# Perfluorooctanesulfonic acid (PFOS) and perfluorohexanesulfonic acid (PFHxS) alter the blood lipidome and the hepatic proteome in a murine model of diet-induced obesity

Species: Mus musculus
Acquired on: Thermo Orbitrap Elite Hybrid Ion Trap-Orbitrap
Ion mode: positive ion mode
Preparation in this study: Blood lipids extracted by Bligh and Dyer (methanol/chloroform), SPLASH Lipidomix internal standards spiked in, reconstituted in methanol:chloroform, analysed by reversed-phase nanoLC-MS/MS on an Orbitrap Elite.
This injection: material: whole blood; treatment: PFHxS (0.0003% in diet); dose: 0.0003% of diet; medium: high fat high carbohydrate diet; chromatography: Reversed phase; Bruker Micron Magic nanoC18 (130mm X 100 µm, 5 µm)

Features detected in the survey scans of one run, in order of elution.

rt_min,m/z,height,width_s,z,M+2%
5.91,710.663,1.3e3,82,-,-
5.91,846.578,1.2e3,44,-,-
5.94,704.646,1.7e3,76,-,-
5.94,579.723,8.7e2,15,-,-
6.00,732.646,1.3e3,87,-,-
6.00,682.665,1.0e3,106,-,-
6.00,587.706,9.2e2,67,-,-
6.05,808.631,1.1e3,78,-,-
6.05,516.740,7.7e2,37,-,-
6.10,1072.307,1.8e3,26,1,-
6.10,868.560,1.2e3,87,-,-
6.10,776.232,8.2e2,18,-,-
6.12,1037.270,1.7e3,21,1,-
6.12,1113.288,1.3e3,24,1,-
6.12,1147.326,1.3e3,44,1,-
6.12,852.595,8.0e2,72,-,-
6.15,850.251,3.4e3,7,1,43
6.15,434.882,2.9e3,68,-,-
6.15,726.628,2.2e3,63,-,-
6.15,1040.269,1.2e3,23,-,-
6.15,817.213,1.1e3,47,1,-
6.15,999.290,1.0e3,21,-,-
6.15,890.234,9.2e2,26,-,-
6.15,1075.307,8.7e2,49,-,-
6.17,669.675,1.2e3,78,-,-
6.17,811.606,9.5e2,37,-,-
6.20,445.775,1.1e3,19,-,-
6.22,450.873,1.3e3,20,-,-
6.22,433.889,8.5e2,62,-,-
6.28,572.845,1.7e3,9,-,-
6.28,426.801,1.7e3,47,-,-
6.28,436.870,1.5e3,13,-,-
6.28,578.741,1.4e3,56,-,-
6.28,566.828,1.2e3,12,-,-
6.28,702.802,1.1e3,14,-,-
6.28,442.766,8.2e2,19,-,-
6.30,590.714,2.3e3,127,-,-
6.34,568.732,2.0e3,86,-,-
6.41,431.892,8.3e2,48,-,-
6.41,500.804,7.6e2,19,-,-
6.46,562.715,1.7e3,113,-,-
6.49,448.783,2.2e3,73,-,-
6.49,584.758,1.1e3,114,-,-
6.49,420.784,9.0e2,9,-,-
6.49,720.733,8.6e2,79,-,-
6.51,584.697,2.1e3,105,-,-
6.51,675.692,1.3e3,99,-,-
6.53,533.761,9.5e2,152,-,-
6.90,433.889,8.3e2,27,-,-
6.92,808.630,8.1e2,12,-,-
7.00,663.718,9.2e2,33,-,-
7.00,818.212,8.1e2,20,-,-
7.03,1075.307,8.6e2,22,-,-
7.06,356.073,2.8e3,12,-,-
7.06,582.103,8.2e2,28,-,-
7.08,452.870,2.6e3,12,-,-
7.08,454.867,2.0e3,25,-,-
7.08,450.873,1.5e3,11,-,-
7.12,492.052,8.4e2,52,-,-
7.17,434.882,3.0e3,23,-,-
7.17,436.879,7.9e2,24,-,-
7.19,430.888,9.3e3,23,-,-
7.19,432.885,6.6e3,12,-,-
7.19,428.891,4.3e3,23,-,-
7.19,850.251,2.6e3,9,-,-
7.21,1149.325,9.7e2,16,-,-
7.31,760.822,8.9e2,11,-,-
7.31,708.759,8.6e2,21,-,-
7.31,442.827,8.3e2,6,-,-
7.33,578.801,1.1e3,72,-,-
7.42,669.736,1.1e3,97,-,-
7.49,618.738,8.3e2,112,-,-
7.54,1039.270,9.5e2,37,-,-
7.92,1073.307,1.8e3,16,-,-
7.92,1113.289,1.3e3,16,-,-
7.92,1038.271,1.3e3,38,-,-
7.92,760.202,9.4e2,13,-,-
7.92,799.754,9.4e2,22,-,-
7.92,431.892,8.2e2,29,-,-
7.92,1075.308,8.0e2,24,-,-
7.92,436.879,7.9e2,28,-,-
7.95,428.891,3.8e3,9,-,-
7.95,434.882,2.6e3,9,-,-
7.95,452.870,1.7e3,9,-,-
7.95,450.873,1.1e3,32,-,-
8.04,560.871,8.7e2,17,-,-
8.07,430.888,9.2e3,12,-,-
8.07,432.885,7.3e3,14,-,-
8.07,1148.326,1.3e3,23,-,-
8.09,454.867,1.8e3,10,-,-
8.09,1112.290,1.0e3,27,-,-
8.15,612.782,7.9e2,60,-,-
8.25,748.757,8.7e2,79,-,-
8.25,395.080,8.0e2,47,-,-
8.30,447.123,2.8e3,54,-,-
8.35,392.288,9.7e2,10,-,-
8.35,494.829,7.7e2,16,-,-
8.44,1065.747,8.1e2,51,-,-
8.48,889.233,8.2e2,13,-,-
8.51,456.864,7.8e2,9,-,-
8.57,850.751,9.1e2,116,-,-
8.60,436.870,1.4e3,13,-,-
8.60,618.830,1.2e3,9,-,-
8.60,754.805,1.1e3,13,-,-
8.62,572.784,8.6e2,26,1,-
8.70,394.301,1.4e3,30,-,-
8.78,987.731,7.8e2,51,-,-
8.80,850.251,3.2e3,6,-,-
8.80,852.250,2.0e3,9,-,-
8.80,1072.307,2.0e3,7,-,-
8.80,1037.271,1.5e3,10,-,-
8.80,1146.326,1.4e3,7,-,-
8.80,817.213,8.3e2,45,-,-
8.97,981.774,1.1e3,23,-,-
8.97,851.756,8.9e2,113,-,-
9.07,890.780,9.9e2,33,-,-
9.13,527.804,9.2e2,51,1,-
9.13,1065.748,8.8e2,74,-,-
9.18,742.800,1.2e3,53,-,-
9.18,392.288,1.1e3,42,-,-
9.18,839.782,9.7e2,61,-,-
9.20,929.772,1.3e3,17,1,-
9.20,736.783,1.0e3,64,-,-
9.20,793.737,8.4e2,22,-,-
9.24,452.881,2.6e3,134,-,-
9.24,793.797,2.0e3,90,-,-
9.24,708.819,1.9e3,126,-,-
9.24,974.812,1.5e3,78,-,-
9.24,436.870,1.3e3,86,-,-
9.24,766.778,1.2e3,32,-,-
9.24,1059.791,1.2e3,90,-,-
9.24,606.825,9.2e2,66,-,-
9.24,1059.731,8.8e2,70,-,-
9.24,1195.766,8.4e2,63,-,-
9.26,760.822,1.6e3,63,-,-
9.26,488.872,9.3e2,12,-,-
9.26,664.784,8.4e2,27,-,-
9.26,1026.755,8.3e2,41,-,-
9.26,430.853,7.7e2,18,-,-
9.29,651.805,1.5e3,70,-,-
9.29,702.802,1.5e3,76,1,-
9.29,566.828,1.4e3,82,-,-
9.29,838.777,1.2e3,97,-,-
9.29,896.797,1.1e3,47,-,-
9.29,715.781,1.1e3,82,-,-
9.31,844.794,1.5e3,103,-,-
9.31,1104.771,8.4e2,63,-,-
9.35,714.776,1.0e3,80,-,-
9.35,1053.774,9.2e2,71,-,-
9.35,1117.749,8.2e2,25,-,-
9.37,968.796,1.5e3,107,-,-
9.37,787.780,1.4e3,66,-,-
9.37,980.770,1.1e3,77,-,-
9.40,736.843,1.4e3,58,-,-
9.40,845.799,1.2e3,67,-,-
9.40,730.827,1.1e3,37,-,-
9.40,450.873,9.4e2,9,-,-
9.40,872.758,8.0e2,25,-,-
9.43,572.845,2.1e3,119,-,-
9.43,923.756,1.2e3,74,-,-
9.43,663.779,1.2e3,143,-,-
9.43,369.122,9.5e2,60,-,-
9.43,537.858,9.1e2,17,-,-
9.46,365.105,3.0e3,132,-,-
9.46,878.775,1.2e3,53,-,-
9.48,521.848,1.6e3,98,-,-
9.48,974.753,1.3e3,77,-,-
9.48,630.804,9.1e2,96,-,-
9.48,515.831,7.6e2,47,-,-
9.51,618.830,9.9e2,50,-,-
9.51,1072.308,8.4e2,26,-,-
9.53,657.822,2.0e3,76,-,-
9.53,851.252,1.0e3,20,-,-
9.53,579.806,9.4e2,60,-,-
9.53,788.785,8.6e2,20,-,-
9.53,902.753,8.4e2,52,-,-
9.53,600.868,7.8e2,60,-,-
9.55,1110.788,9.5e2,22,-,-
9.55,470.850,7.8e2,47,-,-
9.55,476.842,7.7e2,47,-,-
9.58,573.850,1.0e3,47,-,-
9.58,1008.794,1.0e3,63,-,-
9.58,685.845,8.0e2,23,-,-
9.60,709.824,1.6e3,82,-,-
9.60,872.818,1.1e3,69,-,-
9.63,657.762,1.0e3,12,-,-
9.63,975.758,9.4e2,75,-,-
9.63,794.802,8.8e2,63,-,-
9.63,1116.745,8.6e2,72,-,-
9.63,1189.749,7.7e2,58,-,-
9.88,890.780,8.1e2,48,-,-
9.91,850.251,2.2e3,11,-,-
9.91,852.249,1.2e3,5,-,-
9.91,754.805,1.2e3,58,-,-
10.13,450.873,1.5e3,12,-,-
10.13,433.889,8.3e2,27,-,-
10.15,430.888,9.0e3,30,1,-
10.15,428.891,4.1e3,38,-,-
10.24,350.987,8.2e2,20,-,-
10.24,523.114,7.8e2,125,-,-
10.31,463.146,9.1e3,1432,-,-
10.31,356.073,3.4e3,22,-,-
10.33,424.897,9.0e2,30,-,-
10.33,600.868,7.8e2,17,-,-
10.36,452.870,2.5e3,12,-,-
10.36,454.867,2.1e3,12,-,-
10.52,362.025,1.0e3,89,-,-
10.52,492.052,7.8e2,53,-,-
10.62,601.087,1.4e3,117,-,-
10.62,850.251,1.1e3,26,-,-
10.65,469.329,9.4e2,22,-,-
10.68,450.873,1.3e3,11,-,-
10.68,475.003,9.7e2,51,-,-
11.18,580.124,9.9e2,21,-,-
11.20,374.102,8.2e2,66,-,-
11.24,452.881,2.4e3,12,-,-
11.24,624.847,1.3e3,10,-,-
11.24,376.899,1.1e3,15,-,-
11.24,703.807,1.1e3,14,-,-
11.24,424.897,8.7e2,20,-,-
11.26,597.152,8.0e2,12,-,-
11.30,394.083,1.6e3,49,-,-
11.30,353.057,1.0e3,52,-,-
11.30,471.096,7.9e2,46,-,-
11.35,430.888,1.6e4,13,-,-
11.35,432.885,1.4e4,16,-,-
11.35,428.891,9.1e3,10,-,-
11.35,434.882,5.6e3,13,1,-
11.35,452.870,4.6e3,16,-,-
11.35,454.867,4.1e3,10,-,-
11.35,450.873,2.9e3,10,-,-
11.35,653.143,9.1e2,37,-,-
11.35,670.174,8.8e2,32,-,-
11.41,393.297,8.1e3,19,1,-
11.41,414.270,3.5e3,38,1,-
11.41,371.316,2.7e3,29,-,-
11.41,441.298,2.2e3,62,-,-
11.41,392.288,1.6e3,27,-,-
11.41,469.329,1.2e3,23,1,-
11.41,690.159,7.8e2,51,-,-
11.45,356.073,3.3e3,79,-,-
11.45,354.057,8.8e2,21,-,-
11.47,449.121,1.0e3,41,-,-
11.50,507.083,1.7e3,339,-,-
11.50,469.081,1.2e3,26,-,-
11.50,652.145,1.2e3,100,-,-
11.50,369.122,1.0e3,71,-,-
11.52,352.055,1.0e3,22,-,-
11.59,550.217,1.4e3,75,1,-
11.61,464.143,6.4e3,499,-,-
11.67,687.200,1.2e3,198,-,-
11.69,432.885,1.3e4,18,1,-
11.69,816.214,1.6e3,7,1,-
11.69,436.879,1.4e3,36,-,-
11.69,889.233,1.1e3,14,-,-
11.69,521.118,9.6e2,140,-,-
11.69,389.251,8.9e2,19,-,-
11.72,840.366,8.1e2,14,-,-
11.76,616.140,1.4e3,26,-,-
11.76,527.069,1.3e3,177,1,-
11.76,614.179,1.1e3,78,-,-
11.76,832.241,8.9e2,54,-,-
11.78,442.301,8.0e2,16,-,-
11.80,533.191,1.2e3,262,-,-
11.80,522.113,1.1e3,130,-,-
11.80,459.172,9.5e2,127,-,-
11.83,450.873,2.5e3,18,-,-
11.85,430.888,1.4e4,18,1,-
11.85,428.891,7.0e3,9,-,-
11.85,434.882,4.5e3,9,1,-
11.85,452.870,4.4e3,16,-,-
11.85,454.867,3.4e3,18,-,-
11.95,618.830,8.6e2,23,-,-
11.95,509.874,8.2e2,10,-,-
11.95,754.805,8.1e2,19,-,-
11.98,430.888,1.8e4,7,1,78
11.98,428.891,9.6e3,7,-,-
11.98,452.870,6.0e3,7,-,-
11.98,454.867,4.3e3,9,-,-
11.98,450.873,3.3e3,7,-,-
11.98,456.864,2.4e3,23,-,-
12.01,360.032,9.7e2,14,-,-
12.04,815.214,2.3e3,9,-,-
12.32,1059.790,1.0e3,20,-,-
12.37,464.150,8.6e2,36,-,-
12.39,428.891,1.2e4,7,1,-
12.39,434.882,7.4e3,7,-,-
12.39,452.870,7.0e3,7,-,-
12.39,454.867,5.3e3,8,-,-
12.39,450.873,3.5e3,7,-,-
12.39,436.879,2.1e3,14,-,-
12.39,456.864,1.9e3,12,-,-
12.70,466.140,7.7e2,27,-,-
12.72,597.133,7.8e2,24,-,-
12.78,374.102,8.8e2,13,-,-
12.89,350.987,9.1e2,36,-,-
12.94,430.888,1.0e4,20,-,-
12.94,432.885,9.6e3,18,1,37
12.94,428.891,5.3e3,18,-,-
12.94,452.870,2.9e3,20,-,-
12.94,371.315,1.8e3,28,-,-
12.94,456.864,1.2e3,19,-,-
12.98,454.867,2.2e3,20,-,-
12.98,394.301,1.2e3,21,-,-
12.98,469.329,7.6e2,23,-,-
13.00,424.897,8.0e2,20,-,-
13.03,760.219,1.0e3,11,-,-
13.05,450.873,1.8e3,18,-,-
13.05,431.892,1.1e3,27,-,-
13.09,356.073,3.1e3,266,-,-
13.09,419.316,1.1e3,27,-,-
13.14,395.062,9.4e2,56,-,-
13.50,815.214,2.9e3,9,1,-
13.50,521.118,1.1e3,7,-,-
13.52,430.888,1.4e4,10,1,92
13.52,428.891,6.8e3,10,1,-
13.52,452.870,5.8e3,8,-,-
13.52,454.867,4.8e3,8,-,-
13.52,434.882,4.2e3,10,-,-
13.52,450.873,2.9e3,8,-,-
13.52,456.864,1.7e3,10,-,-
13.52,436.879,1.3e3,27,-,-
13.74,1053.774,8.3e2,72,-,-
13.81,373.105,1.6e3,32,-,-
13.87,759.222,1.3e3,17,-,-
13.92,670.174,9.9e2,42,-,-
13.96,617.137,8.9e2,50,1,-
14.12,369.129,1.8e3,15,-,-
14.14,452.870,2.7e3,9,-,-
14.14,433.889,7.9e2,14,-,-
14.24,360.032,8.6e2,14,-,-
14.42,430.888,1.4e4,13,1,-
14.42,434.882,4.7e3,15,-,-
14.42,452.870,4.0e3,13,-,-
14.42,454.867,3.6e3,13,-,-
14.42,450.873,1.8e3,13,-,-
14.42,456.864,1.7e3,11,-,-
14.42,433.889,1.4e3,13,-,-
14.66,815.215,1.8e3,9,-,-
14.66,464.150,7.8e2,22,-,-
14.75,407.096,1.0e3,26,-,-
14.77,521.848,7.9e2,16,-,-
14.83,450.873,1.4e3,12,-,-
14.86,436.879,1.2e3,24,-,-
14.86,708.819,7.7e2,14,-,-
14.90,431.892,1.0e3,28,-,-
15.00,432.885,1.0e4,7,-,-
15.00,428.891,6.4e3,6,-,-
15.00,452.870,4.0e3,6,-,-
15.00,454.867,3.2e3,7,-,-
15.00,350.987,8.3e2,53,-,-
15.45,845.799,1.0e3,18,-,-
15.57,815.214,2.1e3,7,1,47
15.69,1104.771,9.7e2,78,-,-
15.74,392.288,1.1e3,102,-,-
15.74,413.155,8.0e2,18,-,-
15.81,430.888,1.5e4,10,1,77
15.81,428.891,7.2e3,9,-,-
15.81,434.882,4.5e3,16,-,-
15.81,452.870,4.2e3,7,-,-
15.81,454.867,3.0e3,7,-,-
15.81,450.873,1.9e3,16,-,-
15.81,456.864,1.4e3,7,-,-
15.96,653.143,9.9e2,48,-,-
16.01,743.193,1.3e3,20,-,-
16.01,670.174,1.1e3,53,-,-
16.01,1189.749,8.4e2,164,-,-
16.04,358.071,8.1e2,58,-,-
16.07,449.121,9.0e2,29,-,-
16.12,760.822,9.5e2,87,-,-
16.21,669.173,2.2e3,206,-,-
16.21,566.828,8.5e2,17,-,-
16.23,667.176,6.3e3,526,-,-
16.23,1053.774,1.1e3,94,-,-
16.23,392.288,8.0e2,16,-,-
16.29,533.191,1.3e3,98,-,-
16.29,469.329,1.1e3,60,-,-
16.40,451.122,8.7e2,20,-,-
16.52,754.805,9.3e2,22,-,-
16.59,866.802,8.4e2,30,-,-
16.69,1110.788,9.1e2,169,-,-
16.74,485.359,1.3e3,16,-,-
16.74,424.306,1.0e3,49,-,-
16.79,450.873,1.1e3,16,-,-
16.93,600.869,1.2e3,119,-,-
17.00,424.897,1.5e3,53,-,-
17.09,696.846,3.9e3,219,1,-
17.09,781.824,2.5e3,218,-,-
17.12,655.122,7.6e2,45,-,-
17.15,359.064,8.0e2,53,-,-
17.22,430.888,1.5e4,6,1,82
17.22,428.891,7.5e3,6,-,-
17.22,434.882,5.5e3,6,-,-
17.22,452.870,3.8e3,6,-,-
17.22,454.867,2.7e3,7,-,-
17.22,450.873,2.0e3,7,-,-
17.22,394.301,1.8e3,27,-,-
17.22,456.864,1.2e3,6,-,-
17.22,447.346,9.8e2,7,-,-
17.22,459.172,9.7e2,105,-,-
